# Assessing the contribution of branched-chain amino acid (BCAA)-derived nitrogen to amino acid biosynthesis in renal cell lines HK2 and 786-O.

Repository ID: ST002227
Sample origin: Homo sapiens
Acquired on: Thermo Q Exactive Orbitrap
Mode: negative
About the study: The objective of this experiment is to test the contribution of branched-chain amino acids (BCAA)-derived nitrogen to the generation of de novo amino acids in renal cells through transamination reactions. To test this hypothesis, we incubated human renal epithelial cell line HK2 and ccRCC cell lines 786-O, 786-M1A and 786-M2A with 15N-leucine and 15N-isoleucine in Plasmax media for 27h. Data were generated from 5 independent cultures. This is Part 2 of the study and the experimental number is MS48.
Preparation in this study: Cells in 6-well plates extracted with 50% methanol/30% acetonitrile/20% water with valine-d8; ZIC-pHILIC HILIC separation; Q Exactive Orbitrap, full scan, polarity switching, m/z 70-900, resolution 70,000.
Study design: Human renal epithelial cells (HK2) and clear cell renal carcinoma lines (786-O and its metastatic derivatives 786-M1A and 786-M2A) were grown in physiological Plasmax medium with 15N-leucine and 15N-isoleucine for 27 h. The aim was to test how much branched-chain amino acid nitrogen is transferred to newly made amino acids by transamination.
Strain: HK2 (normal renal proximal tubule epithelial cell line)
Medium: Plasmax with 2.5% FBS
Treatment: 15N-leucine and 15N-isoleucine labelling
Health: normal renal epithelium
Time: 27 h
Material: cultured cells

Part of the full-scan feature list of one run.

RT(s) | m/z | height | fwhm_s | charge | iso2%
106 | 351.020 | 1.1e5 | 10 | - | -
106 | 142.050 | 1.1e5 | 10 | - | -
106 | 272.014 | 1.1e5 | 6 | - | -
106 | 267.125 | 9.8e4 | 4 | - | -
106 | 240.103 | 8.8e4 | 5 | - | -
107 | 268.059 | 6.8e5 | 11 | - | -
107 | 176.038 | 5.8e5 | 8 | - | -
107 | 353.048 | 5.2e5 | 13 | 1 | -
107 | 267.064 | 2.0e5 | 10 | - | -
107 | 311.028 | 1.4e5 | 10 | - | -
107 | 279.069 | 1.2e5 | 5 | - | -
107 | 222.764 | 1.2e5 | 27 | - | -
107 | 356.040 | 9.5e4 | 9 | - | -
107 | 157.050 | 9.4e4 | 16 | - | -
107 | 96.960 | 7.4e4 | 8 | - | -
107 | 173.045 | 7.3e4 | 8 | - | -
107 | 280.980 | 7.1e4 | 9 | - | -
107 | 310.129 | 6.9e4 | 10 | - | -
108 | 165.018 | 4.6e5 | 27 | 1 | -
108 | 178.815 | 2.8e5 | 22 | - | -
108 | 122.967 | 1.7e5 | 53 | - | -
108 | 435.023 | 1.6e5 | 10 | - | -
108 | 156.942 | 1.6e5 | 26 | - | -
108 | 166.957 | 1.6e5 | 114 | - | -
108 | 146.027 | 1.6e5 | 5 | - | -
108 | 94.993 | 1.5e5 | 11 | - | -
108 | 242.102 | 1.3e5 | 17 | - | -
108 | 416.992 | 7.5e4 | 6 | - | -
108 | 126.905 | 7.5e4 | 28 | - | -
108 | 240.123 | 5.8e4 | 12 | - | -
110 | 90.971 | 7.8e5 | 21 | - | -
110 | 105.936 | 7.1e5 | 22 | - | -
110 | 107.934 | 3.2e5 | 154 | - | -
110 | 437.213 | 2.4e5 | 8 | - | -
110 | 203.834 | 2.3e5 | 23 | - | -
110 | 147.029 | 1.8e5 | 16 | - | -
110 | 176.817 | 1.5e5 | 26 | - | -
110 | 159.066 | 1.5e5 | 22 | - | -
110 | 300.026 | 1.3e5 | 8 | - | -
110 | 88.040 | 1.2e5 | 17 | - | -
110 | 160.848 | 8.3e4 | 10 | - | -
110 | 318.027 | 7.0e4 | 6 | - | -
111 | 116.928 | 8.0e5 | 10 | - | -
111 | 170.996 | 7.0e5 | 9 | - | -
111 | 76.970 | 2.1e5 | 52 | - | -
111 | 392.068 | 1.6e5 | 9 | - | -
111 | 117.928 | 1.2e5 | 55 | - | -
111 | 146.082 | 1.2e5 | 8 | - | -
111 | 298.029 | 9.8e4 | 8 | - | -
111 | 224.762 | 8.3e4 | 14 | - | -
111 | 88.048 | 7.4e4 | 28 | - | -
112 | 281.098 | 5.8e5 | 10 | 1 | -
112 | 96.969 | 4.1e5 | 18 | - | -
112 | 144.975 | 3.5e5 | 66 | - | -
112 | 164.035 | 3.0e5 | 23 | - | -
112 | 78.919 | 1.8e5 | 17 | - | -
112 | 180.812 | 1.3e5 | 13 | - | -
112 | 240.084 | 1.0e5 | 8 | - | -
112 | 161.045 | 8.3e4 | 21 | - | -
112 | 196.902 | 7.5e4 | 17 | - | -
112 | 96.984 | 7.4e4 | 33 | - | -
112 | 303.080 | 7.2e4 | 9 | - | -
113 | 102.056 | 3.3e5 | 29 | - | -
113 | 95.980 | 3.1e5 | 108 | - | -
113 | 154.036 | 1.1e5 | 36 | - | -
113 | 243.080 | 9.5e4 | 8 | - | -
113 | 162.022 | 9.0e4 | 8 | - | -
113 | 120.045 | 8.3e4 | 17 | - | -
113 | 192.911 | 7.2e4 | 18 | - | -
115 | 170.996 | 6.5e5 | 20 | 1 | -
115 | 235.953 | 2.3e5 | 38 | - | -
115 | 313.930 | 1.4e5 | 13 | - | -
115 | 142.917 | 1.4e5 | 18 | - | -
115 | 262.906 | 9.8e4 | 14 | - | -
115 | 394.849 | 8.6e4 | 12 | - | -
115 | 137.035 | 6.2e4 | 29 | - | -
115 | 310.901 | 6.1e4 | 17 | - | -
116 | 146.965 | 3.3e5 | 15 | - | -
116 | 174.954 | 2.3e5 | 36 | - | -
116 | 128.035 | 1.6e5 | 21 | - | -
116 | 140.919 | 1.3e5 | 17 | - | -
116 | 254.881 | 1.2e5 | 46 | - | -
116 | 328.878 | 8.4e4 | 18 | - | -
116 | 234.921 | 6.1e4 | 17 | - | -
116 | 190.071 | 5.7e4 | 14 | - | -
116 | 216.087 | 5.5e4 | 7 | - | -
118 | 154.947 | 6.4e5 | 39 | - | -
118 | 232.924 | 5.5e5 | 39 | - | -
118 | 173.957 | 3.6e5 | 38 | 1 | -
118 | 195.905 | 2.1e5 | 45 | - | -
118 | 130.050 | 1.6e5 | 15 | - | -
118 | 252.883 | 1.1e5 | 42 | - | -
118 | 222.914 | 1.0e5 | 18 | - | -
118 | 233.923 | 8.7e4 | 38 | - | -
118 | 155.946 | 8.4e4 | 10 | - | -
118 | 118.918 | 5.3e4 | 14 | - | -
119 | 80.916 | 2.2e5 | 39 | - | -
119 | 141.923 | 1.9e5 | 28 | - | -
120 | 132.923 | 2.1e5 | 28 | - | -
120 | 187.006 | 8.0e4 | 24 | - | -
